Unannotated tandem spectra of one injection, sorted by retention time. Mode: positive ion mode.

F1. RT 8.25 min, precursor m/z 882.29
93.62 (2), 102.99 (3), 107.81 (3), 118.51 (3), 125.14 (3), 130.86 (3), 138.58 (3), 139.90 (3), 146.25 (3), 149.28 (3), 156.22 (3), 165.03 (3), 168.07 (4), 169.35 (3), 173.53 (3), 173.53 (5), 173.54 (22), 173.55 (8), 193.57 (4), 235.89 (4), 265.26 (4), 287.46 (4), 317.21 (4), 389.64 (4), 405.72 (7), 451.77 (6), 474.86 (4), 511.85 (100), 512.85 (94), 516.54 (5), 529.88 (7), 539.88 (5), 803.00 (5)

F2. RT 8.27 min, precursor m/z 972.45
149.28 (2), 172.69 (2), 173.54 (32), 191.37 (3), 217.37 (3), 218.38 (2), 244.42 (2), 265.98 (2), 278.99 (3), 293.15 (2), 340.74 (2), 421.77 (3), 422.77 (4), 439.79 (100), 440.80 (87), 457.82 (6), 458.83 (6), 493.81 (2), 564.88 (2), 566.80 (2), 570.72 (2), 602.01 (17), 603.01 (24), 634.03 (5), 635.03 (5), 717.70 (3), 796.24 (3), 797.25 (5)

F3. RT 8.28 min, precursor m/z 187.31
55.11 (17), 56.02 (4), 59.70 (5), 59.87 (4), 60.44 (3), 61.00 (5), 61.68 (3), 65.29 (3), 83.17 (26), 88.11 (100), 98.56 (5), 119.09 (4), 120.09 (8), 123.20 (4), 139.64 (4), 146.20 (5), 173.54 (11), 181.75 (4), 187.31 (46), 187.41 (9)

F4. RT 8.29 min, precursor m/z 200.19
55.99 (63), 59.14 (2), 72.00 (3), 73.01 (11), 74.17 (5), 77.01 (3), 85.36 (2), 88.17 (2), 90.03 (3), 91.04 (7), 97.06 (32), 99.43 (2), 103.43 (3), 108.06 (10), 114.08 (4), 115.09 (100), 118.05 (3), 118.08 (7), 119.41 (2), 126.09 (3), 129.08 (8), 136.08 (37), 138.12 (16), 154.11 (9), 159.12 (37), 173.54 (7), 177.15 (4), 183.68 (2), 200.31 (5), 200.34 (7), 200.44 (3)

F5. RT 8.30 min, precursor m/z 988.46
105.37 (5), 107.97 (4), 108.49 (3), 111.51 (4), 114.56 (4), 116.68 (5), 118.03 (4), 120.06 (4), 120.65 (5), 122.62 (5), 132.76 (4), 135.32 (5), 139.03 (5), 141.16 (14), 153.66 (6), 159.16 (5), 159.19 (6), 159.66 (5), 165.32 (5), 170.06 (6), 173.54 (100), 176.18 (5), 189.35 (7), 203.38 (6), 277.13 (6), 283.68 (6), 325.90 (6), 399.03 (7), 437.77 (8), 438.78 (7), 439.79 (28), 485.80 (7), 602.00 (12), 752.87 (7), 972.46 (8)

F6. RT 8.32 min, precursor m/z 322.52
123.24 (15), 133.23 (3), 137.20 (100), 138.20 (5), 151.26 (4), 169.29 (5), 186.33 (24), 187.32 (8)

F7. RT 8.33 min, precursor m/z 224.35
57.00 (6), 58.12 (14), 60.14 (8), 73.01 (8), 79.13 (19), 91.04 (3), 91.14 (10), 93.16 (62), 95.14 (5), 103.16 (2), 114.08 (71), 119.17 (5), 121.18 (26), 132.11 (34), 133.09 (2), 142.10 (23), 155.14 (30), 156.13 (7), 157.14 (2), 160.13 (30), 165.22 (40), 173.54 (2), 173.55 (2), 178.13 (4), 178.16 (2), 179.17 (4), 183.17 (25), 201.17 (7), 224.35 (100)

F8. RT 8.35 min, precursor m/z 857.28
93.45 (2), 93.50 (2), 96.20 (3), 97.74 (2), 103.37 (3), 104.68 (3), 104.71 (3), 107.19 (3), 107.87 (3), 116.08 (3), 127.09 (4), 130.10 (4), 159.95 (4), 168.37 (4), 173.54 (10), 173.55 (54), 199.35 (4), 207.85 (4), 217.37 (5), 219.27 (4), 245.28 (4), 299.55 (6), 335.24 (4), 451.77 (7), 469.80 (40), 470.80 (94), 471.80 (100), 472.81 (29), 488.83 (7), 557.81 (6), 570.43 (5), 578.81 (5), 642.56 (5), 667.04 (8), 675.09 (5)

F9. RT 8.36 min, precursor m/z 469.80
107.19 (3), 119.20 (2), 121.22 (2), 123.24 (2), 135.25 (2), 146.85 (2), 149.28 (6), 171.29 (2), 173.30 (3), 173.55 (4), 175.32 (13), 187.33 (3), 189.35 (6), 200.93 (1), 215.36 (3), 217.37 (4), 233.38 (8), 237.38 (3), 374.29 (1), 405.72 (2), 423.75 (2), 433.74 (5), 434.75 (1), 449.95 (1), 451.77 (9), 452.77 (3), 469.80 (100)

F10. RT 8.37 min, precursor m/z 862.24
92.49 (4), 95.52 (5), 99.21 (4), 110.26 (5), 114.75 (5), 120.33 (5), 121.55 (6), 127.18 (5), 131.91 (6), 131.99 (5), 140.77 (6), 143.58 (6), 173.54 (100), 192.34 (8), 199.22 (13), 209.31 (8), 235.14 (7), 236.38 (8), 299.75 (8), 357.66 (8), 375.42 (27), 466.02 (8), 481.12 (8), 500.75 (8), 509.83 (68), 510.83 (38), 608.99 (8), 632.03 (8), 686.04 (46), 687.04 (38), 862.24 (28)

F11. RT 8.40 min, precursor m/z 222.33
58.12 (45), 58.75 (3), 59.13 (5), 79.97 (3), 91.14 (31), 109.83 (3), 112.08 (31), 113.08 (5), 118.16 (10), 119.17 (44), 121.21 (3), 122.51 (3), 130.11 (6), 135.18 (29), 135.69 (3), 140.10 (19), 141.10 (6), 153.15 (4), 158.13 (6), 163.20 (27), 163.24 (4), 173.54 (8), 178.30 (39), 183.39 (3), 222.33 (100), 222.37 (5), 222.41 (6)

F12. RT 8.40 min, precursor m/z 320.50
121.22 (3), 137.20 (100), 138.20 (4), 139.25 (8), 149.24 (5), 167.27 (68), 168.28 (3), 184.32 (20), 219.27 (3), 279.37 (9), 279.49 (4)

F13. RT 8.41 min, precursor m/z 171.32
50.37 (2), 52.70 (2), 55.11 (22), 57.13 (4), 57.98 (2), 58.40 (2), 70.13 (10), 72.12 (93), 73.10 (2), 81.77 (2), 83.17 (22), 89.16 (64), 125.72 (2), 130.22 (6), 130.29 (10), 131.10 (6), 144.57 (2), 148.71 (2), 171.32 (100)

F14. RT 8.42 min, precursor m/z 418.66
67.05 (6), 71.16 (23), 72.33 (6), 85.19 (20), 96.33 (6), 101.16 (15), 111.15 (36), 129.18 (33), 144.49 (6), 147.21 (25), 149.17 (41), 152.81 (7), 159.20 (6), 161.97 (6), 163.38 (7), 173.54 (23), 183.28 (24), 201.31 (100), 202.32 (7), 329.49 (10), 401.62 (59)

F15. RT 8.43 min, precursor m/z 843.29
89.50 (4), 95.18 (5), 103.98 (5), 104.83 (5), 106.91 (5), 107.16 (5), 108.16 (6), 114.91 (5), 116.85 (5), 124.71 (6), 131.67 (7), 139.80 (6), 141.16 (17), 153.49 (8), 161.99 (7), 173.54 (15), 173.55 (100), 177.34 (14), 178.34 (7), 187.33 (10), 191.37 (22), 199.32 (8), 271.74 (9), 307.13 (9), 361.37 (9), 389.47 (9), 455.80 (46), 456.81 (46), 470.71 (9), 768.46 (9)

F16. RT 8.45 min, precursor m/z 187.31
55.11 (17), 56.00 (2), 60.98 (3), 63.04 (3), 67.02 (2), 70.27 (2), 81.22 (3), 83.17 (29), 88.11 (100), 102.69 (2), 105.15 (2), 105.93 (2), 118.61 (2), 119.09 (3), 120.09 (3), 124.09 (2), 146.21 (5), 147.23 (2), 168.97 (2), 173.54 (7), 187.28 (3), 187.31 (42)

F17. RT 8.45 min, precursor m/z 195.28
72.01 (8), 73.01 (10), 89.15 (60), 90.84 (4), 91.04 (6), 100.37 (4), 110.07 (11), 110.18 (15), 111.27 (4), 113.08 (11), 114.08 (32), 126.33 (4), 132.11 (7), 133.22 (13), 135.18 (6), 136.18 (11), 138.20 (66), 142.47 (4), 154.10 (5), 173.54 (4), 173.55 (6), 177.30 (4), 190.38 (4), 195.28 (100), 195.31 (23), 195.33 (4)

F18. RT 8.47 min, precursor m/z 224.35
57.00 (6), 58.12 (16), 60.14 (8), 73.01 (6), 79.13 (20), 91.04 (3), 91.14 (10), 93.16 (66), 95.14 (5), 105.15 (2), 114.08 (71), 119.17 (5), 121.18 (26), 132.11 (33), 133.09 (2), 142.10 (20), 155.14 (29), 156.13 (6), 160.13 (30), 165.22 (41), 173.54 (3), 178.13 (4), 179.17 (4), 183.17 (23), 201.17 (6), 224.35 (100)

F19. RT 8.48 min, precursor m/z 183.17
51.03 (4), 53.41 (5), 55.52 (4), 57.00 (13), 59.99 (28), 62.67 (4), 73.01 (21), 74.17 (4), 75.37 (5), 86.07 (4), 88.20 (4), 91.04 (7), 94.67 (5), 95.18 (5), 101.06 (6), 101.21 (7), 104.40 (6), 114.08 (100), 119.09 (99), 132.10 (51), 142.10 (15), 142.12 (79), 155.14 (56), 160.13 (11), 173.54 (6), 173.55 (10), 183.17 (9), 183.37 (12)

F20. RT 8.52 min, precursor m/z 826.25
121.75 (2), 122.63 (2), 123.60 (2), 141.10 (2), 141.16 (4), 141.68 (2), 145.60 (3), 150.86 (2), 166.72 (3), 170.48 (2), 173.54 (34), 189.76 (3), 197.21 (3), 234.84 (3), 266.93 (3), 333.46 (3), 437.77 (8), 438.78 (5), 439.76 (5), 439.79 (100), 455.80 (16), 456.81 (7), 457.82 (5), 473.75 (3), 473.83 (9), 474.83 (4), 502.72 (3), 634.03 (7), 647.88 (3), 746.27 (3), 760.51 (3), 775.88 (3), 819.91 (3)

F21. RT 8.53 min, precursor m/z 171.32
51.83 (2), 55.11 (22), 57.13 (6), 60.78 (2), 62.58 (2), 70.13 (11), 72.12 (85), 73.61 (2), 74.17 (2), 81.94 (2), 83.17 (24), 89.16 (70), 94.10 (2), 119.82 (2), 126.09 (2), 127.58 (2), 130.22 (4), 130.29 (8), 149.12 (5), 171.32 (100)

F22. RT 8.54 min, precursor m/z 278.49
61.63 (3), 90.31 (2), 110.47 (2), 128.20 (2), 129.24 (2), 149.17 (13), 151.21 (18), 166.25 (38), 170.10 (13), 170.69 (2), 173.55 (5), 186.11 (2), 196.11 (4), 201.25 (25), 214.13 (19), 219.27 (100), 237.17 (6), 278.49 (55)

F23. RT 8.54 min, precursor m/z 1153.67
113.95 (5), 118.69 (5), 119.84 (6), 173.54 (50), 173.55 (100), 182.61 (8), 188.49 (7), 195.56 (7), 200.56 (8), 211.61 (8), 226.16 (7), 252.88 (9), 257.67 (8), 281.16 (10), 407.73 (15), 408.74 (13), 453.78 (30), 454.79 (23), 579.94 (32), 580.95 (37), 588.43 (10), 597.97 (21), 598.98 (39), 609.06 (9), 660.22 (9), 690.03 (8), 697.27 (9), 698.66 (9), 748.16 (10), 767.18 (29), 837.17 (11)

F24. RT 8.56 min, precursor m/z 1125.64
105.09 (5), 107.01 (5), 112.65 (5), 113.14 (7), 119.49 (6), 151.33 (6), 173.54 (55), 173.55 (100), 201.91 (7), 203.75 (8), 213.67 (7), 224.30 (8), 261.92 (10), 286.04 (8), 408.74 (11), 454.79 (9), 540.57 (9), 579.94 (12), 580.95 (16), 597.97 (26), 598.97 (23), 739.12 (18)

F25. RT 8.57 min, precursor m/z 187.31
55.11 (14), 60.05 (2), 83.17 (29), 88.11 (100), 105.15 (5), 142.21 (2), 187.31 (44), 187.41 (2)

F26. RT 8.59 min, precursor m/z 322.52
70.87 (5), 74.98 (5), 94.86 (5), 115.19 (9), 117.55 (6), 123.24 (8), 124.69 (4), 137.20 (100), 138.20 (8), 173.54 (27), 186.33 (24), 187.28 (9), 194.38 (5), 253.45 (5), 282.50 (6), 297.96 (5)

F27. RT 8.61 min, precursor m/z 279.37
65.07 (9), 81.72 (11), 83.43 (9), 101.58 (9), 112.73 (9), 169.29 (9), 173.54 (42), 186.59 (11), 200.21 (10), 201.80 (10), 219.27 (40), 220.28 (100)

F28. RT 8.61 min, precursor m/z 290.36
60.82 (5), 66.35 (6), 74.21 (5), 90.12 (5), 119.98 (5), 122.03 (6), 126.12 (10), 146.85 (9), 146.85 (6), 151.27 (9), 163.18 (12), 167.13 (9), 173.54 (17), 173.79 (6), 175.34 (7), 222.22 (6), 232.31 (10), 239.76 (6), 265.31 (23), 267.32 (100), 277.33 (16), 290.36 (22), 290.57 (11)

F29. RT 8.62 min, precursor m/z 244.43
55.11 (7), 69.14 (6), 81.15 (10), 83.17 (11), 93.16 (5), 95.18 (9), 97.20 (8), 107.19 (6), 121.22 (6), 163.31 (13), 173.30 (5), 173.54 (5), 180.35 (23), 181.34 (7), 198.38 (7), 226.40 (100)

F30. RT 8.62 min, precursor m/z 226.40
55.07 (4), 55.11 (36), 57.13 (12), 59.00 (4), 69.14 (23), 81.15 (32), 83.17 (42), 85.04 (20), 93.16 (19), 95.18 (28), 97.20 (26), 99.06 (10), 100.07 (16), 101.07 (3), 103.07 (3), 107.19 (23), 117.09 (30), 118.10 (96), 121.22 (20), 128.10 (5), 140.13 (11), 141.14 (21), 144.10 (20), 144.14 (6), 162.13 (38), 162.17 (9), 163.31 (36), 180.35 (75), 181.34 (12), 185.17 (8), 198.38 (17), 208.38 (33), 226.40 (100)

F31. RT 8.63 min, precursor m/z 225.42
58.12 (8), 61.10 (8), 79.13 (8), 80.14 (7), 81.15 (9), 83.17 (8), 85.04 (10), 93.16 (24), 94.17 (25), 95.87 (4), 100.21 (19), 114.08 (23), 117.09 (36), 118.10 (100), 122.19 (10), 132.11 (15), 140.13 (31), 141.14 (68), 142.10 (6), 144.10 (6), 144.14 (4), 155.14 (10), 160.13 (6), 161.13 (5), 162.13 (44), 162.17 (5), 165.22 (10), 166.22 (23), 173.54 (7), 173.55 (11), 180.16 (7), 183.17 (6), 184.17 (4), 185.17 (32), 225.35 (89), 225.42 (62)

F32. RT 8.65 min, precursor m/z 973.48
100.80 (4), 103.81 (4), 104.02 (5), 104.39 (5), 107.56 (4), 109.55 (5), 111.67 (5), 125.06 (5), 125.15 (5), 134.23 (6), 144.52 (7), 147.45 (7), 152.06 (6), 153.90 (7), 154.52 (7), 155.16 (7), 161.00 (6), 162.39 (6), 172.66 (9), 173.54 (16), 173.55 (100), 311.34 (8), 318.18 (9), 325.06 (7), 408.64 (8), 430.35 (9), 439.79 (99), 440.80 (82), 635.04 (10), 810.13 (9)

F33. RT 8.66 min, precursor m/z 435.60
71.13 (7), 124.57 (2), 149.16 (2), 153.29 (3), 167.14 (2), 173.54 (12), 194.14 (2), 222.22 (2), 249.30 (3), 265.31 (7), 267.32 (79), 268.33 (6), 288.34 (2), 290.36 (58), 291.37 (6), 294.40 (2), 308.34 (8), 390.50 (20), 403.58 (5), 435.60 (100)

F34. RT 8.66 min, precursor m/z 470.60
76.93 (4), 82.78 (5), 89.44 (5), 98.19 (78), 98.54 (6), 104.14 (38), 105.15 (9), 105.49 (5), 108.40 (5), 134.86 (4), 153.29 (13), 173.54 (22), 185.29 (39), 186.30 (100), 223.78 (4), 285.30 (11), 321.16 (5), 337.40 (8), 346.18 (5), 346.48 (8), 365.02 (5), 395.78 (4), 401.58 (63), 402.58 (13), 434.59 (19), 436.44 (4), 470.60 (12)

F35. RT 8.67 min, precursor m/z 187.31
55.11 (15), 83.17 (29), 88.11 (100), 105.15 (4), 142.21 (3), 187.31 (49)

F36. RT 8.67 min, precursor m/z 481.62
74.85 (3), 75.29 (3), 91.04 (3), 91.59 (3), 94.79 (3), 98.61 (3), 106.02 (3), 121.04 (3), 136.23 (3), 154.11 (4), 156.64 (3), 162.12 (3), 168.05 (7), 173.54 (3), 173.55 (6), 191.17 (10), 209.20 (5), 250.21 (10), 256.86 (3), 268.24 (5), 284.04 (3), 293.09 (3), 293.32 (4), 295.32 (100), 296.32 (7), 313.34 (26), 336.38 (14), 336.41 (3), 355.25 (4), 409.23 (3), 417.16 (3), 436.52 (4), 481.62 (60)

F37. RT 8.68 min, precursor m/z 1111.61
111.22 (4), 113.39 (4), 119.89 (4), 143.51 (5), 149.28 (8), 165.06 (6), 173.54 (60), 173.55 (13), 189.35 (28), 190.36 (9), 191.81 (7), 217.31 (6), 217.37 (9), 280.08 (5), 283.49 (6), 384.94 (6), 407.73 (33), 408.74 (29), 453.78 (36), 454.79 (24), 561.91 (11), 562.92 (8), 579.94 (52), 580.95 (67), 597.97 (74), 598.97 (100), 738.12 (16), 739.13 (42), 756.15 (9), 757.15 (19), 774.18 (8), 775.18 (14), 793.21 (15), 861.33 (7), 933.36 (17), 951.39 (10)

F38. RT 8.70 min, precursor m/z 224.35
57.00 (5), 58.12 (15), 60.14 (8), 73.01 (7), 79.13 (17), 91.04 (3), 91.14 (12), 93.16 (62), 95.14 (5), 103.16 (2), 105.15 (2), 114.08 (70), 119.17 (6), 121.18 (24), 132.11 (34), 133.09 (2), 142.10 (24), 155.14 (28), 156.13 (6), 157.14 (2), 160.13 (31), 165.22 (40), 173.54 (2), 178.13 (4), 179.17 (4), 183.17 (23), 201.17 (5), 224.35 (100)

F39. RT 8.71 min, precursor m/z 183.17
52.42 (3), 55.20 (3), 57.00 (12), 59.99 (18), 60.19 (3), 67.38 (3), 72.45 (3), 73.01 (11), 88.26 (3), 91.04 (7), 95.15 (3), 95.18 (3), 95.23 (3), 98.07 (4), 101.06 (20), 114.08 (100), 119.09 (60), 120.05 (3), 123.98 (3), 132.11 (17), 142.10 (14), 142.12 (28), 142.79 (3), 155.14 (8), 158.69 (3), 160.13 (7), 173.54 (5), 173.60 (3), 183.28 (3), 183.37 (12)

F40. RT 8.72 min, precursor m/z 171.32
51.78 (2), 54.34 (2), 55.11 (29), 57.13 (5), 58.51 (2), 70.13 (8), 72.12 (92), 83.17 (23), 89.16 (60), 90.85 (2), 126.09 (2), 130.22 (8), 130.29 (10), 139.11 (2), 149.12 (6), 171.32 (100)

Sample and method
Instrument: Orbitrap ID-X
Study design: Interlaboratory comparison of LC-MS analysis of marine dissolved organic matter and algal extracts. Samples include algal extracts (A), a mixture (M), and dilutions/mixtures thereof, with blanks and QC mixes measured in triplicate in positive mode.
Preparation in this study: Solid-phase extraction (PPL) of marine DOM and algal extracts; LC-MS/MS on Orbitrap ID-X, positive mode, data-dependent MS2.
Run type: pooled QC
Method: Orbitrap ID-X, positive mode, MS2
Study: DOM Interlab-LCMS 2021 - lab13
Keywords: DOM, Interlab study
MassIVE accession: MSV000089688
